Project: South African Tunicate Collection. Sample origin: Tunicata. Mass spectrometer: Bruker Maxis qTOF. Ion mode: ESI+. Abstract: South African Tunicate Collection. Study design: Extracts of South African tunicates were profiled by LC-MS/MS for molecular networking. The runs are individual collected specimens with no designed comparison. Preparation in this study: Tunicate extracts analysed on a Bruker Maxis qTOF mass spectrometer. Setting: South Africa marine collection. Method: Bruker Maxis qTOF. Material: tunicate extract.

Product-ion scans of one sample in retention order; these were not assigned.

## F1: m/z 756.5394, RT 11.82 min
756.540 100
320.150 32
696.518 15
584.393 13
321.154 10
644.418 10
302.141 7
256.133 7
472.271 7
585.394 7
274.147 5
697.520 5
292.155 4
228.139 4
645.416 4
246.150 4
317.173 3
712.381 3
303.142 2
275.147 2
299.063 2
473.273 2
322.158 2
122.094 2
533.290 2
293.156 2
501.317 2
338.158 2
647.441 2
711.389 2
257.137 1
285.133 1
265.110 1
532.294 1

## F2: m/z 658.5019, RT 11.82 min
225.077 100
658.502 99
489.320 36
601.446 32
207.066 31
549.342 29
546.378 24
377.193 20
179.070 20
602.446 15
547.378 12
434.252 10
189.058 9
355.209 9
490.324 8
226.082 8
161.060 8
550.348 8
467.338 7
435.250 7
243.088 7
656.485 7
151.074 6
197.081 6

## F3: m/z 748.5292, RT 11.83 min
748.526 100
709.378 69
710.384 42
711.386 36
688.513 33
689.514 23
302.137 20
320.150 18
432.275 15
745.534 14
228.089 13
554.415 13
252.094 12
211.067 12
666.530 12
746.628 12
246.152 11
274.138 10
537.394 9
576.377 9
746.538 9
233.078 8
442.281 8
402.269 8
693.362 8
687.488 8
712.381 8
577.389 7
667.551 7
744.632 7
234.093 7
662.459 7
744.536 7
303.143 7
450.279 6
471.339 6

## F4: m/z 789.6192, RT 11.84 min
789.621 100
184.072 25
786.709 9
453.295 8
156.142 8
273.059 8
320.159 7
786.593 7

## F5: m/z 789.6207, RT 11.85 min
789.622 100
184.075 26
785.601 9
785.551 8
305.867 8
149.026 8
277.106 7
542.417 7
786.585 7
302.150 6
787.638 6
786.517 5
607.500 5

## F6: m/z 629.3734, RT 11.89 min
629.372 100
626.612 10
626.550 8
580.615 8
371.186 7
137.132 5
627.320 5
627.477 5
627.554 5

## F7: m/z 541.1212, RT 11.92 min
541.123 100
284.047 11
539.298 11
149.048 11
327.963 10
539.525 10
283.283 9
539.173 8
283.032 8
539.268 6
282.066 6
538.519 6
281.053 6
282.283 5
285.030 5
499.275 5

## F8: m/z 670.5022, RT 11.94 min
670.507 100
558.377 42
559.382 24
446.252 23
334.128 10
265.175 8
668.602 8
163.114 7
209.150 6
337.245 6
355.068 5
316.107 5
667.585 4
312.294 4
496.270 4
630.365 4

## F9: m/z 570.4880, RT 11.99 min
570.485 100
199.060 54
153.053 21
553.442 20
351.178 17
463.304 13
182.057 12
300.289 10
282.269 10
296.301 10
354.323 10
568.469 9

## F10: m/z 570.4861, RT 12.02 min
570.489 100
199.059 83
181.050 82
463.305 59
311.189 42
153.056 30
182.054 25
200.065 22
297.300 21
312.194 21
109.066 19
567.234 18
270.283 17
133.098 15
354.336 15
109.028 13
351.179 13
221.046 13
553.441 12
300.283 11
567.466 11
423.300 11
135.044 10
137.062 9
556.514 9
554.442 9

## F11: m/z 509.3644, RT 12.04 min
509.368 100
507.339 10
490.463 7
498.399 6
487.811 5
507.457 4

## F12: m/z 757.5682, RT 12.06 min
757.572 100
431.247 24
645.457 15
755.615 11
515.385 11
544.367 10
371.102 10
285.006 10
646.444 9
412.250 9
420.900 9
533.324 8
403.302 8
287.176 7
320.151 7
341.036 7
224.072 6
755.676 6
543.387 6
712.386 6
517.385 6
404.266 6
370.232 5
388.242 5
585.402 5
431.097 5
446.129 5
717.501 5

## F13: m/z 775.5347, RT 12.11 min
775.535 100
663.400 15
551.280 12
184.076 11
300.292 9
614.570 9
773.615 8
239.095 8
665.419 8
772.560 7
712.568 7
247.240 6
335.221 6
772.676 6
717.535 6
285.098 5
267.096 5
596.558 5
773.407 5
773.660 5
720.468 4
589.346 4
773.516 4
391.280 4
615.590 4

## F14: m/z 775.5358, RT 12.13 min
775.539 100
663.410 30
267.086 16
221.080 11
184.074 11
285.098 11
380.302 10
664.400 10
772.612 10
773.568 9
773.528 9
217.090 8
249.112 8
138.093 8
203.077 8
233.151 8
377.190 8
719.531 8
772.654 8
193.081 7
607.342 7
605.417 7
773.465 7
175.076 7
718.539 7
633.525 6
773.378 6
239.093 5
551.272 5

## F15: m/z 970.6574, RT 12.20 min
970.665 100
351.108 18
418.188 18
333.106 17
419.181 16
861.560 16
390.190 15
967.728 12
798.536 12
913.666 12
328.188 11
744.492 11
531.285 11
802.531 10
914.668 10
323.115 10
400.176 9
352.110 8
801.551 8
911.639 8
324.115 7

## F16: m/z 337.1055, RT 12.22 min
337.107 100
335.225 10
293.179 10
317.297 9
335.183 9
142.123 8
294.175 8

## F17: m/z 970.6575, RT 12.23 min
970.655 100
914.675 16
352.109 14
351.112 13
418.187 13
910.637 13
968.706 10
913.677 10
354.170 10
798.522 9
333.100 8
911.637 8
326.185 7
907.638 7
858.553 7
528.318 6
319.163 6
912.647 6
801.542 6
202.035 6
419.188 6
407.162 6
501.332 6
967.626 6
305.108 5
372.178 5
400.175 5
315.080 5
851.606 4
287.093 4

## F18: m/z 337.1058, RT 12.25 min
337.104 100
138.066 12
285.718 9
213.133 8
293.176 7
320.278 6

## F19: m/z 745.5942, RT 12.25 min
745.591 100
709.385 8
184.073 7
744.014 7
742.576 5
710.382 5
742.621 5
304.295 4
743.535 4
637.475 3

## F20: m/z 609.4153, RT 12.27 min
609.417 100
607.525 13
187.145 7
333.165 7
607.347 7
441.225 7
239.099 6
607.300 5

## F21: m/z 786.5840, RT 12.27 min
786.585 100
677.424 97
784.564 59
783.598 33
279.089 31
675.467 28
617.402 26
784.657 23
159.085 21
562.355 21
672.445 21
726.586 21
168.087 21
334.226 21
235.100 20
153.098 20
673.457 20
678.425 17
297.103 17
489.332 15
574.402 15
674.430 14
406.278 14

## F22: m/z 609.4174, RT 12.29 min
609.415 100
369.204 2
442.258 2
441.228 2
606.431 1
606.539 1
233.876 1
399.843 1
578.515 1
607.391 1
442.220 1
589.510 1
497.282 1

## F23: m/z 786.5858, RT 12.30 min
786.581 100
784.566 45
279.084 39
235.094 30
674.463 29
207.101 24
677.420 24
729.518 21
205.085 20
617.400 19
184.076 17
297.095 16
505.270 15
252.183 14
457.358 14
565.318 13
145.108 13
678.420 13
548.271 12
601.297 12
234.160 12
595.417 11
548.385 10
233.081 10
609.425 10
764.580 10
785.036 10
525.292 9
280.085 9
673.466 9
453.191 9
506.294 9
730.536 9
251.087 9
565.283 9

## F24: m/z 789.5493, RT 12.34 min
789.550 100
279.089 17
729.528 16
617.404 10
297.097 9
677.424 7
207.104 7
730.529 7
786.589 6
235.097 5
505.277 5
678.426 4
787.592 3
618.408 3
233.081 3
280.092 3
189.092 3
674.465 3
261.078 3
217.085 2
562.331 2
565.301 2
506.279 2
785.585 2
317.171 2
305.171 2
298.103 2
161.097 2
184.072 2
251.094 2
236.099 1
208.100 1
673.462 1
234.085 1
566.302 1
619.410 1

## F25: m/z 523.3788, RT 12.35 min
523.379 100
518.453 7
184.170 7
326.310 5
521.276 5

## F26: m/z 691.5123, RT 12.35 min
691.510 100
689.498 33
579.382 22
467.262 9
578.373 7
577.361 7
580.391 7
622.601 5
687.543 5
688.431 5
466.267 4
450.256 4
689.642 4
449.240 4
559.461 4
465.247 4
353.115 4
687.492 3

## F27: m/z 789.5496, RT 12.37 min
789.550 100
279.087 46
729.525 20
677.422 19
617.402 17
297.097 13
787.587 12
207.102 10
235.098 10
786.585 10
730.525 9
251.091 8
280.092 7
618.406 6
505.278 6
233.081 5
217.086 5
261.078 4
678.427 4
731.533 4
353.161 4
189.093 4
317.172 3
674.461 3
298.101 3
252.094 2
305.171 2
565.301 2
673.469 2
619.413 2

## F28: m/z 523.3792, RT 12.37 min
523.380 100
203.150 7

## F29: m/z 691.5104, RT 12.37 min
691.514 100
579.381 27
689.495 11
577.373 9
467.257 7
580.385 6
344.326 6
688.552 4
632.155 4
353.116 4
581.406 4
253.104 4
466.234 3
465.246 3
670.605 3
689.611 3
468.266 2
688.619 2
674.588 2

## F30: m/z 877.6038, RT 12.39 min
875.579 100
875.661 53
305.101 37
323.111 36
874.640 20
873.669 18
815.566 17
306.105 15
763.530 14
209.083 13
245.083 13
288.093 13
704.459 11
873.625 10
221.083 10
633.391 9
287.095 9
691.504 9
325.121 8
401.224 8
324.115 8
816.594 8
818.579 8
259.097 7
259.144 7
422.278 7
215.091 6
260.100 6
241.082 6
764.546 5
761.511 5
705.525 5
231.102 5
634.386 5

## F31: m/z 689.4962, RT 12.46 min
689.502 100
577.374 27
465.255 20
578.380 14
687.560 12
466.256 11
579.386 10
687.009 9
686.550 9
447.235 8
687.458 6
686.496 6
346.176 5
335.107 5
580.393 5
686.433 5
685.935 3
467.266 3
672.563 3

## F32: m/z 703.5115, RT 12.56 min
703.513 100
591.394 17
701.570 15
479.267 11
592.393 8
480.249 5
423.207 5
461.261 4
701.428 4
701.964 4
593.392 3
367.141 3
700.565 2
594.388 2
519.365 2

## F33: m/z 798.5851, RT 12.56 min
798.587 100
686.462 26
184.077 12
687.480 9
136.118 8
663.534 7
796.594 6
796.691 5
795.544 5
688.463 5
462.230 5
575.358 4

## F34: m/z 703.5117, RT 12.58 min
703.510 100
591.385 30
479.262 10
592.388 9
701.566 8
480.258 3
593.393 3
461.247 2
367.135 2
462.254 1

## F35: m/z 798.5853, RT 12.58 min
798.584 100
686.456 26
184.079 10
556.324 9
794.605 9
795.552 8
795.596 8
796.508 8
462.220 8
687.465 8
122.096 7
167.983 7
574.347 7
185.077 6
690.522 6
796.559 5
796.727 5
575.323 5

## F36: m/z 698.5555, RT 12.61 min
591.385 100
327.144 48
439.263 29
479.261 24
253.073 22
207.064 19
235.058 14
253.105 13
181.051 11
117.070 11
182.057 10
309.137 10
624.143 10
647.429 10
461.246 10
367.138 9
589.868 9
695.360 7
163.075 7
695.583 7
552.394 7

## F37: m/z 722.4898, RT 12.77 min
663.454 100
685.435 70
495.267 57
551.328 46
664.459 37
496.270 29
439.205 18
552.329 18
686.440 15
607.388 11
665.464 9
440.204 9
497.269 7
608.389 5
383.143 4

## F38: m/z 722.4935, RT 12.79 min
685.435 100
663.453 54
495.264 37
664.454 32
686.438 28
551.328 19
496.269 14
439.203 10
665.462 8
607.389 8
552.327 6
440.204 5

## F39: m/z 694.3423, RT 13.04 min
653.318 100
655.318 78
654.323 44
656.317 31
657.319 7
184.073 6
692.625 6
691.454 6
555.216 5
661.962 5
597.253 5
637.296 5
575.371 4
655.629 4

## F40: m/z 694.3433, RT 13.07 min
653.314 100
655.313 56
654.318 39
656.319 21
637.282 9
639.276 8
691.489 7
653.413 6
614.954 5
169.192 5
638.290 5
597.261 4
